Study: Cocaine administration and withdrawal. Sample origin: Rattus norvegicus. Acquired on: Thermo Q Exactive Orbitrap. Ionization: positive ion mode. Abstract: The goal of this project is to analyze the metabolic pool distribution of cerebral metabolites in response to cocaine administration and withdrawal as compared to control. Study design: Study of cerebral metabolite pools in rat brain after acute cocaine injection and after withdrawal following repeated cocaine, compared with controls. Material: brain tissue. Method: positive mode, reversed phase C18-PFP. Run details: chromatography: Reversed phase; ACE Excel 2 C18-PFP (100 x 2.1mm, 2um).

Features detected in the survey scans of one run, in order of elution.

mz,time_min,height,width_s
662.2,6.09,4.8e4,6
404.7,6.09,4.7e4,4
664.1,6.09,4.5e4,4
697.7,6.09,4.0e4,9
598.2,6.09,3.7e4,10
489.2,6.09,3.4e4,4
520.3,6.09,3.4e4,4
699.0,6.09,2.9e4,3
618.7,6.09,2.9e4,5
436.8,6.09,2.9e4,6
406.8,6.09,2.8e4,3
596.3,6.09,2.7e4,11
807.4,6.09,2.7e4,7
369.3,6.10,8.3e4,12
667.3,6.10,4.0e4,18
402.3,6.10,3.9e4,4
494.4,6.10,3.5e4,4
393.2,6.10,3.4e4,4
635.6,6.11,9.7e4,11
611.3,6.11,4.9e4,16
663.3,6.11,3.6e4,9
328.1,6.11,3.5e4,3
376.2,6.11,3.5e4,16
685.5,6.11,3.1e4,6
528.0,6.11,2.9e4,4
338.4,6.12,1.1e5,3
355.1,6.12,3.3e4,3
268.1,6.13,5.5e4,3
668.1,6.14,8.7e4,12
609.3,6.14,6.6e4,16
700.1,6.14,9.0e4,6
640.2,6.14,7.7e4,10
104.3,6.14,5.7e4,6
868.5,6.14,3.8e4,14
272.1,6.14,3.3e4,17
283.8,6.14,3.2e4,16
684.2,6.14,3.0e4,6
886.3,6.14,2.7e4,6
602.4,6.15,4.0e4,14
927.4,6.15,2.8e4,8
423.1,6.16,7.7e4,4
714.2,6.16,4.0e4,11
370.4,6.16,3.7e4,12
685.0,6.16,3.1e4,3
411.3,6.16,3.0e4,2
654.1,6.16,2.8e4,5
607.7,6.17,9.6e4,4
314.2,6.17,7.7e4,7
894.5,6.17,6.3e4,13
669.1,6.17,5.8e4,13
606.4,6.17,4.5e4,13
904.5,6.17,3.1e4,6
288.2,6.18,6.6e4,8
234.0,6.18,3.9e4,22
903.9,6.18,3.0e4,4
232.1,6.18,2.7e4,19
754.1,6.18,2.7e4,14
267.0,6.19,3.1e4,11
599.6,6.21,2.8e4,3
300.2,6.22,6.4e4,14
237.1,6.22,4.1e4,14
765.5,6.22,2.7e4,4
288.1,6.23,4.0e4,4
254.1,6.23,3.8e4,5
285.0,6.23,2.8e4,23
896.5,6.23,2.7e4,11
141.2,6.23,8.5e4,10
252.1,6.23,2.8e4,14
423.1,6.24,1.1e5,2
274.0,6.24,4.8e4,12
286.2,6.24,3.9e4,10
279.0,6.24,3.8e4,27
266.0,6.24,3.7e4,6
253.0,6.24,3.3e4,14
631.2,6.24,3.0e4,5
247.0,6.24,2.9e4,5
101.2,6.25,8.8e4,8
320.9,6.25,3.4e4,3
276.0,6.25,2.7e4,18
261.0,6.25,2.7e4,8
204.2,6.26,1.2e5,4
177.0,6.26,1.1e5,3
105.1,6.26,5.7e4,4
268.1,6.26,5.5e4,5
320.4,6.26,3.4e4,7
219.0,6.26,3.2e4,10
306.0,6.26,3.2e4,7
522.1,6.26,3.1e4,6
88.2,6.26,3.1e4,5
297.5,6.26,3.0e4,4
881.8,6.26,2.9e4,3
536.1,6.26,2.7e4,4
172.2,6.26,1.2e5,3
167.0,6.26,1.2e5,9
174.1,6.26,7.0e4,5
202.0,6.26,5.1e4,28
216.2,6.26,5.1e4,6
286.9,6.26,4.9e4,5
330.8,6.26,4.5e4,3
411.6,6.26,3.4e4,2
